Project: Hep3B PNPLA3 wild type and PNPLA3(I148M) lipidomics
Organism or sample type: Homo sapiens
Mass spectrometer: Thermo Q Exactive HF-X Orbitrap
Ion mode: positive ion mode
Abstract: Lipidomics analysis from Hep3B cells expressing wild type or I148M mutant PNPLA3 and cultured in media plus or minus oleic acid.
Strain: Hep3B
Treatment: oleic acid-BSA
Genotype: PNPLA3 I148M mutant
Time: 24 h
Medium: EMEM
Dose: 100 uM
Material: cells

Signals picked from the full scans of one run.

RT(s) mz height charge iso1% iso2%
932 576.572 3.6e6 1 45 -
932 594.582 3.5e6 1 48 9
932 933.270 2.0e6 1 87 84
932 638.619 8.4e5 1 37 -
933 631.528 9.1e5 1 64 26
933 760.694 6.4e5 1 54 -
934 743.679 5.7e5 - - -
935 1148.803 7.8e5 1 92 30
935 1289.132 6.5e5 1 62 -
936 874.631 5.3e6 1 58 18
936 664.588 2.9e6 - - -
936 713.665 1.6e6 1 42 -
936 1316.146 7.4e5 - - -
937 669.629 5.5e6 1 53 16
937 686.656 4.5e6 - - -
937 1054.707 1.7e6 1 59 22
937 771.638 1.3e6 - - -
937 972.734 1.0e6 1 79 -
937 704.665 9.6e5 - - -
937 1110.788 8.8e5 1 38 -
937 729.689 8.7e5 1 55 -
937 262.253 8.2e5 - - -
937 892.682 5.9e5 1 47 -
938 1314.202 5.6e6 1 93 -
938 684.569 3.6e6 1 48 20
938 649.661 2.3e6 1 44 -
938 610.592 1.7e6 1 52 25
938 246.101 1.3e6 - - -
938 1292.220 1.2e6 1 99 59
938 652.623 1.1e6 1 63 -
938 798.637 9.0e5 - - -
938 773.623 7.8e5 - - -
939 848.653 8.0e6 1 56 -
939 821.650 9.8e5 - - -
939 870.633 7.6e5 1 47 -
939 1262.169 5.8e5 1 93 -
940 832.662 8.2e6 1 54 16
940 792.671 7.4e6 1 50 16
940 576.571 3.5e6 - - -
940 822.636 2.7e6 1 56 -
940 1481.273 1.8e6 1 61 -
941 594.582 3.4e6 1 49 -
941 687.659 2.3e6 - - -
941 616.564 1.8e6 - - -
941 806.940 1.8e6 - - -
941 782.567 1.3e6 1 52 -
941 821.528 9.1e5 - - -
941 813.492 6.5e5 - - -
941 1645.342 6.3e5 1 131 71
941 770.604 6.0e5 - - -
941 758.222 5.8e5 - - -
942 916.677 1.1e6 1 75 -
942 857.721 9.0e5 1 53 -
942 825.174 6.1e5 - - -
943 556.442 1.2e6 - - -
943 833.159 1.2e6 - - -
943 426.319 1.0e6 2 51 -
943 1242.007 7.7e5 2 145 -
943 203.423 7.4e5 - - -
943 1231.013 5.8e5 2 103 -
944 748.621 6.6e6 1 52 16
944 774.638 3.3e6 1 56 -
944 1626.363 1.8e6 1 122 65
944 903.653 1.4e6 1 71 -
944 819.694 1.3e6 1 39 -
944 795.674 1.3e6 1 59 -
944 836.169 1.2e6 - - -
944 203.417 1.2e6 - - -
944 1648.347 1.1e6 1 95 41
944 512.416 1.1e6 - - -
944 853.643 9.2e5 - - -
944 688.521 8.7e5 - - -
944 446.833 7.4e5 2 47 -
944 203.668 6.0e5 - - -
945 820.511 1.7e6 - - -
945 633.581 1.3e6 1 56 -
945 897.635 1.1e6 1 57 -
945 971.640 1.0e6 1 56 -
945 1587.279 8.3e5 1 110 68
946 1613.293 2.3e6 1 96 57
946 796.584 1.3e6 1 36 -
946 615.487 8.1e5 - - -
946 813.516 6.3e5 1 57 -
946 814.128 6.2e5 - - -
946 1444.204 6.1e5 - - -
947 822.598 3.3e6 1 58 -
947 659.597 3.3e6 1 42 -
947 939.847 1.5e6 1 67 -
948 214.352 8.8e5 - - -
948 1601.228 6.1e5 - - -
949 628.603 4.0e6 - - -
949 668.593 2.4e6 - - -
949 657.543 1.2e6 - - -
949 1122.787 6.3e6 1 53 23
949 848.615 4.5e6 1 59 -
949 647.616 2.4e6 - - -
949 1365.898 1.5e6 1 81 48
949 1139.812 1.0e6 1 70 -
949 1382.926 9.5e5 1 64 -
949 807.932 8.7e5 - - -
